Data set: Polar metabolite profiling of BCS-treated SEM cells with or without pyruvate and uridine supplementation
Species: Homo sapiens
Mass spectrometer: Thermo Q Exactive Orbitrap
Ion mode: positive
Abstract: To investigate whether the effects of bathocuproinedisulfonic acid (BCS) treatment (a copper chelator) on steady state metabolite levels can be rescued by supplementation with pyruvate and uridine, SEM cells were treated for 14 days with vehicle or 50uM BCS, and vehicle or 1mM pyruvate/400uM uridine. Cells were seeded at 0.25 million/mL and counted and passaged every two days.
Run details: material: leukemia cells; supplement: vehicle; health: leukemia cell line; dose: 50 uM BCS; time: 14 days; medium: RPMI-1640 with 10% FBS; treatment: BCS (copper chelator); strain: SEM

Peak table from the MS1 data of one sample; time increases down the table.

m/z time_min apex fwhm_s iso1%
371.011 12.39 3.9e4 11 -
483.989 12.42 4.8e5 17 10
709.927 12.42 4.1e5 44 -
505.957 12.42 2.7e5 17 -
234.076 12.42 2.2e5 26 -
706.219 12.42 1.5e5 67 -
706.075 12.42 1.3e5 27 -
705.932 12.42 1.2e5 23 -
828.751 12.42 1.1e5 32 -
994.100 12.42 9.5e4 43 -
706.505 12.42 8.0e4 15 -
823.589 12.42 7.8e4 23 52
322.032 12.42 6.3e4 23 -
383.020 12.42 5.8e4 15 -
292.987 12.42 5.7e4 12 -
353.001 12.42 3.8e4 14 -
710.071 12.44 4.2e5 51 -
189.159 12.44 3.7e5 17 11
827.749 12.44 1.2e5 34 -
361.038 12.44 7.6e4 15 -
378.064 12.44 4.7e4 18 -
546.986 12.44 4.3e4 15 -
507.959 12.44 3.7e4 18 -
709.784 12.47 3.4e5 46 -
830.584 12.47 8.1e4 15 -
987.905 12.47 4.4e4 21 -
383.215 12.47 3.9e4 88 -
115.075 12.47 3.8e4 444 -
288.081 12.49 2.0e5 11 -
710.500 12.49 1.2e5 37 -
346.045 12.49 7.5e4 9 -
464.078 12.49 6.3e4 12 -
239.127 12.49 6.1e4 466 -
306.073 12.49 6.0e4 8 -
136.039 12.49 5.4e4 14 -
250.050 12.49 5.0e4 29 -
328.053 12.49 5.0e4 9 -
476.196 12.49 4.9e4 9 -
549.038 12.49 4.9e4 8 -
527.055 12.49 4.7e4 6 -
364.201 12.49 4.6e4 15 -
148.060 12.52 5.7e5 12 -
438.180 12.52 2.6e5 11 -
159.039 12.52 2.0e5 11 -
611.173 12.52 1.8e5 9 28
289.065 12.52 1.7e5 9 -
364.144 12.52 1.6e5 9 -
539.162 12.52 1.0e5 9 -
88.039 12.52 8.0e4 11 -
245.076 12.52 6.0e4 11 -
649.129 12.52 5.9e4 6 -
394.190 12.52 5.5e4 6 -
543.033 12.52 4.9e4 9 -
185.055 12.52 4.4e4 8 -
270.071 12.52 4.1e4 9 -
131.045 12.52 3.7e4 8 -
351.149 12.54 2.1e5 11 -
350.055 12.54 1.9e5 11 -
706.648 12.54 4.3e4 67 -
115.086 12.57 3.0e5 17 -
191.139 12.57 4.4e4 14 -
370.096 12.57 3.9e4 11 -
70.065 12.59 7.3e4 20 -
402.085 12.59 6.5e4 12 -
407.040 12.62 5.3e4 12 -
830.668 12.62 4.9e4 14 -
142.948 12.65 5.1e4 58 -
296.044 12.65 3.9e4 54 -
185.128 12.67 5.5e4 32 -
142.086 12.67 4.0e4 452 -
369.247 12.70 1.5e5 18 26
424.100 12.70 1.4e5 12 17
617.691 12.70 4.4e4 19 -
407.983 12.70 3.7e4 29 -
221.003 12.72 4.9e4 181 -
712.213 12.75 4.5e4 6 -
144.102 12.85 3.0e5 19 9
164.128 12.90 3.7e4 150 -
175.144 12.95 6.7e4 23 -
545.964 13.01 3.4e5 19 24
158.117 13.01 4.5e4 447 -
561.940 13.01 4.5e4 22 -
563.973 13.03 1.4e5 20 24
586.990 13.03 1.3e5 22 27
562.990 13.03 6.3e4 22 -
567.942 13.03 6.1e4 19 40
405.007 13.03 5.6e4 12 -
598.065 13.03 4.9e4 11 -
243.157 13.06 4.5e4 20 -
152.056 13.08 8.6e4 45 -
255.097 13.08 4.9e4 50 -
377.117 13.11 3.9e4 9 -
366.064 13.21 4.6e4 16 -
127.061 13.37 7.0e4 154 -
988.402 13.55 3.9e4 17 -
101.071 13.60 1.2e5 65 -
199.090 13.60 9.4e4 20 -
988.698 13.60 8.4e4 19 -
177.108 13.60 5.0e4 20 -
191.076 13.60 3.9e4 20 -
